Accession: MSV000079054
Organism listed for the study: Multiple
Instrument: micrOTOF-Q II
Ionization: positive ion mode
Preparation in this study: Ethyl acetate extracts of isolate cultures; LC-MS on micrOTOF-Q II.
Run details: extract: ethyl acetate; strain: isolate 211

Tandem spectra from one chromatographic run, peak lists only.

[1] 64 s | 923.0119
254.977 (126)
319.931 (114)
321.931 (340)
433.939 (155)
453.942 (170)
543.969 (132)
563.963 (134)
565.956 (322)
675.975 (87)
677.977 (545)
678.967 (141)
789.993 (669)
790.997 (147)
923.009 (999)

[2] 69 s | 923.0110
299.922 (100)
321.932 (123)
339.939 (108)
341.932 (135)
433.932 (185)
451.953 (125)
453.957 (117)
543.944 (123)
565.964 (418)
677.978 (745)
678.974 (187)
770.010 (108)
789.992 (793)
923.013 (999)

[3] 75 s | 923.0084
319.936 (176)
321.929 (221)
431.935 (259)
545.948 (170)
565.955 (325)
566.953 (194)
657.971 (170)
675.965 (225)
677.977 (643)
678.983 (203)
769.972 (167)
789.987 (831)
790.995 (265)
923.009 (999)

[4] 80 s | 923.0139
175.982 (134)
319.934 (230)
321.924 (244)
431.945 (170)
433.936 (138)
453.948 (236)
563.965 (138)
565.961 (348)
657.971 (138)
677.976 (645)
678.971 (168)
789.992 (999)
791.000 (260)
923.018 (783)

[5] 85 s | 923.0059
319.933 (159)
341.944 (207)
342.914 (165)
451.949 (132)
453.960 (236)
545.959 (278)
563.963 (140)
565.959 (410)
657.967 (161)
677.981 (627)
678.968 (152)
789.989 (999)
790.987 (161)
923.016 (994)

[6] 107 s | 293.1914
123.108 (187)
145.042 (247)
180.010 (76)
193.135 (477)
202.106 (999)
203.107 (68)
218.868 (82)
226.081 (80)
232.801 (78)
284.184 (237)
293.190 (144)

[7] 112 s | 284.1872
115.059 (80)
123.111 (145)
126.051 (62)
140.139 (74)
143.088 (427)
145.042 (580)
146.047 (61)
202.106 (999)
203.109 (94)
228.120 (163)
243.141 (139)
244.942 (73)
245.148 (174)
284.185 (139)

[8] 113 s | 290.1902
123.106 (255)
140.139 (103)
143.087 (99)
145.043 (465)
169.096 (86)
193.139 (115)
202.106 (999)
203.121 (159)
215.892 (74)
228.125 (175)
243.149 (219)
245.147 (91)
252.924 (74)
284.190 (120)

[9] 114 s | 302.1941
123.110 (258)
145.043 (619)
156.101 (92)
159.060 (212)
193.139 (168)
197.093 (97)
202.105 (999)
203.111 (166)
216.120 (191)
217.124 (233)
222.095 (111)
240.151 (107)
241.945 (92)
284.184 (153)

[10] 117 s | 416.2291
123.114 (228)
159.058 (242)
184.126 (95)
202.106 (491)
216.123 (999)
217.127 (107)
242.128 (119)
269.049 (72)
272.953 (75)
285.181 (78)
298.191 (87)
320.380 (87)
358.354 (94)
416.227 (322)

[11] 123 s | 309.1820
120.048 (558)
122.047 (132)
123.110 (177)
124.113 (106)
145.046 (200)
159.060 (263)
160.060 (50)
176.089 (58)
202.106 (999)
203.109 (357)
216.120 (879)
217.123 (130)
254.867 (49)
284.181 (91)

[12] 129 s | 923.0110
319.936 (116)
321.930 (306)
341.933 (118)
431.939 (132)
433.953 (168)
453.951 (217)
545.954 (130)
565.966 (286)
566.939 (134)
657.967 (114)
677.980 (780)
678.969 (174)
789.988 (854)
923.014 (999)

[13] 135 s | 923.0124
250.913 (127)
319.930 (161)
321.934 (151)
431.962 (151)
545.962 (173)
563.973 (143)
565.958 (427)
566.965 (127)
657.957 (127)
677.984 (830)
678.981 (161)
789.989 (755)
790.999 (123)
923.014 (999)

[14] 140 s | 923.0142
245.938 (148)
321.932 (482)
431.956 (160)
433.939 (177)
543.953 (148)
545.964 (205)
563.970 (200)
565.972 (357)
566.961 (317)
677.973 (790)
678.970 (245)
789.990 (634)
791.004 (417)
923.014 (999)

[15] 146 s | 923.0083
319.932 (176)
321.930 (189)
341.936 (140)
413.934 (115)
433.945 (153)
453.954 (133)
563.971 (115)
565.961 (210)
657.969 (124)
677.983 (566)
678.979 (136)
789.994 (490)
790.985 (217)
923.008 (999)

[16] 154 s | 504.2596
173.133 (13)
406.243 (11)
422.235 (16)
424.252 (24)
442.265 (17)
450.231 (23)
458.259 (25)
468.240 (23)
469.247 (14)
486.256 (146)
487.250 (40)
488.301 (28)
489.314 (11)
504.265 (999)

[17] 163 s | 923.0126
319.924 (134)
321.933 (271)
433.935 (218)
453.940 (227)
454.933 (128)
543.969 (131)
546.952 (224)
565.969 (237)
594.516 (134)
657.966 (209)
677.975 (675)
789.987 (999)
790.997 (181)
923.010 (884)

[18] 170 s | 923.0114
250.915 (169)
299.929 (121)
321.932 (129)
341.941 (256)
433.941 (295)
453.947 (174)
545.948 (132)
565.969 (284)
566.969 (149)
657.969 (234)
677.979 (999)
678.975 (127)
789.995 (517)
923.015 (937)

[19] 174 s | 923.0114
319.925 (230)
321.932 (332)
341.942 (100)
342.918 (151)
433.939 (129)
451.943 (127)
454.939 (195)
565.963 (232)
657.978 (125)
675.980 (122)
677.970 (572)
678.958 (186)
789.985 (999)
923.017 (681)

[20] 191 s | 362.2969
123.109 (111)
234.185 (152)
261.915 (84)
283.261 (999)
284.184 (136)
284.268 (239)
302.198 (240)
303.202 (156)
317.149 (106)
320.898 (81)
335.144 (82)
336.156 (85)
340.320 (904)
341.323 (187)

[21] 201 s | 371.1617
142.155 (999)
143.157 (126)
202.178 (145)
203.178 (54)
371.160 (362)

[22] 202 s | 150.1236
120.070 (46)
134.089 (115)
135.097 (643)
136.101 (62)
150.122 (999)

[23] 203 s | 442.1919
283.263 (492)
284.266 (104)
300.290 (190)
340.320 (999)
341.325 (173)
440.408 (437)

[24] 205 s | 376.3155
123.106 (50)
128.100 (92)
202.101 (44)
300.358 (75)
302.192 (440)
303.188 (55)
311.294 (859)
312.298 (156)
313.299 (76)
353.237 (44)
366.032 (69)
368.350 (999)
369.355 (236)
376.313 (160)

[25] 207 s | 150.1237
120.077 (69)
134.090 (58)
135.098 (764)
136.101 (99)
150.123 (999)

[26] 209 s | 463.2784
184.134 (227)
366.334 (213)
383.159 (124)
419.179 (999)
433.192 (208)
435.220 (178)
437.177 (148)
460.346 (213)

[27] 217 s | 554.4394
283.261 (473)
284.261 (123)
300.287 (77)
340.321 (999)
341.321 (392)
366.331 (97)
407.708 (69)
419.191 (81)
473.265 (81)
473.771 (84)
522.800 (69)
551.357 (304)
552.357 (158)
554.435 (204)

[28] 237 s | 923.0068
238.960 (191)
259.937 (186)
319.943 (218)
321.929 (390)
433.940 (260)
451.966 (195)
453.947 (414)
565.962 (349)
677.983 (999)
789.987 (929)
791.001 (204)
792.352 (186)
921.496 (181)
923.003 (971)

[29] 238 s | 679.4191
150.122 (120)
377.223 (21)
379.218 (28)
401.215 (29)
402.236 (30)
577.735 (35)
677.398 (276)
679.417 (999)

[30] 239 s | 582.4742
304.260 (999)
305.271 (201)
311.300 (41)
368.350 (243)
369.360 (47)
511.197 (42)
582.467 (100)
